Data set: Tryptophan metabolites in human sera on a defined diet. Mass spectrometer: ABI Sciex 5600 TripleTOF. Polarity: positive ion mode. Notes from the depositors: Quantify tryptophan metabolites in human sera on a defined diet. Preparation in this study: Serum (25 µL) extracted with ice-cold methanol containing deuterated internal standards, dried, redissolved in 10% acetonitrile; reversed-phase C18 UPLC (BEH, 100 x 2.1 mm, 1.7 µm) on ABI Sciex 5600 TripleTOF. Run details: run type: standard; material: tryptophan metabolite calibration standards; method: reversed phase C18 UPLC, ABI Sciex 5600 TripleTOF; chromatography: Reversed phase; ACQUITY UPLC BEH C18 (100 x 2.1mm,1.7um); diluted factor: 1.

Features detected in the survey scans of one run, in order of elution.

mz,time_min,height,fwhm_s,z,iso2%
139.053,12.08,1.4e2,34,-,-
101.949,12.08,1.4e2,41,-,-
309.205,12.08,1.4e2,44,-,-
127.123,12.08,1.4e2,18,-,-
355.112,12.08,1.3e2,18,-,-
95.093,12.08,1.3e2,55,-,-
165.083,12.08,1.1e2,28,-,-
105.043,12.08,1.1e2,25,-,-
204.159,12.08,9.9e1,14,-,-
151.090,12.08,9.6e1,12,-,-
101.068,12.08,9.6e1,55,-,-
120.093,12.08,9.5e1,37,-,-
155.019,12.08,8.6e1,34,-,-
148.104,12.08,6.3e1,14,-,-
67.033,12.11,2.0e2,18,-,-
141.006,12.11,1.8e2,44,-,-
85.948,12.11,1.8e2,69,-,-
81.076,12.11,9.9e1,55,-,-
183.123,12.11,8.5e1,11,-,-
215.116,12.11,8.5e1,18,-,-
111.055,12.11,6.4e1,39,-,-
225.940,12.11,5.1e1,23,-,-
80.003,12.11,3.9e1,23,-,-
113.070,12.19,2.1e2,14,-,-
211.123,12.19,1.2e2,16,-,-
287.154,12.19,1.1e2,16,-,-
371.361,12.19,9.2e1,28,-,-
225.985,12.19,8.5e1,25,-,-
99.053,12.19,7.5e1,87,-,-
157.139,12.19,7.1e1,39,-,-
130.077,12.19,5.3e1,25,-,-
125.071,12.19,4.3e1,37,-,-
223.194,12.23,2.2e2,18,-,-
141.082,12.23,2.1e2,14,-,-
188.074,12.23,2.0e2,34,-,-
130.099,12.23,1.9e2,14,-,-
185.005,12.23,1.9e2,34,-,-
138.141,12.23,1.8e2,14,-,-
167.124,12.23,1.8e2,23,-,-
143.122,12.23,1.6e2,11,-,-
109.089,12.23,1.6e2,16,-,-
99.089,12.23,1.6e2,14,-,-
293.206,12.23,1.5e2,14,-,-
315.213,12.23,1.4e2,18,-,-
137.073,12.23,1.4e2,7,-,-
219.162,12.23,1.3e2,14,-,-
159.173,12.23,1.2e2,21,-,-
108.971,12.23,9.2e1,55,-,-
135.057,12.23,9.1e1,39,-,-
239.158,12.23,9.1e1,46,-,-
104.080,12.23,8.0e1,48,-,-
107.058,12.23,6.5e1,30,-,-
372.147,12.27,7.2e1,25,-,-
179.162,12.31,1.5e2,32,-,-
115.086,12.31,1.0e2,71,-,-
219.131,12.31,8.0e1,21,-,-
183.157,12.31,6.0e1,23,-,-
414.324,12.34,1.5e2,37,-,-
56.015,12.34,7.2e1,37,-,-
113.117,12.34,6.4e1,51,-,-
213.133,12.42,1.8e2,21,-,-
351.300,12.42,1.8e2,32,-,-
151.127,12.42,1.1e2,53,-,-
201.101,12.42,1.0e2,25,-,-
79.005,12.42,8.6e1,85,-,-
297.203,12.42,8.3e1,18,-,-
181.142,12.42,7.0e1,16,-,-
83.056,12.42,6.0e1,28,-,-
172.116,12.42,4.8e1,23,-,-
88.083,12.42,4.4e1,21,-,-
373.233,12.46,2.3e2,11,-,-
183.125,12.46,1.9e2,9,-,-
372.231,12.46,1.5e2,16,-,-
207.198,12.46,1.1e2,18,-,-
179.094,12.46,1.1e2,28,-,-
186.137,12.46,8.1e1,25,-,-
158.135,12.46,5.0e1,28,-,-
219.164,12.50,1.7e2,9,-,-
242.315,12.50,1.5e2,30,-,-
121.112,12.50,1.5e2,60,-,-
181.105,12.50,1.4e2,14,-,-
269.205,12.50,1.2e2,25,-,-
193.105,12.50,1.1e2,32,-,-
144.996,12.50,9.1e1,64,-,-
171.166,12.50,9.0e1,23,-,-
144.116,12.50,7.2e1,18,-,-
185.174,12.50,6.8e1,28,-,-
74.102,12.50,3.9e1,18,-,-
94.073,12.54,2.3e2,57,-,-
223.157,12.54,2.3e2,14,-,-
194.140,12.54,1.9e2,16,-,-
123.128,12.54,1.5e2,11,-,-
111.090,12.54,1.5e2,60,-,-
266.178,12.54,1.4e2,9,-,-
155.123,12.54,1.4e2,39,-,-
105.963,12.54,1.0e2,18,-,-
127.088,12.54,8.5e1,44,-,-
127.123,12.54,7.1e1,32,-,-
237.138,12.65,1.0e2,16,-,-
174.099,12.65,9.7e1,18,-,-
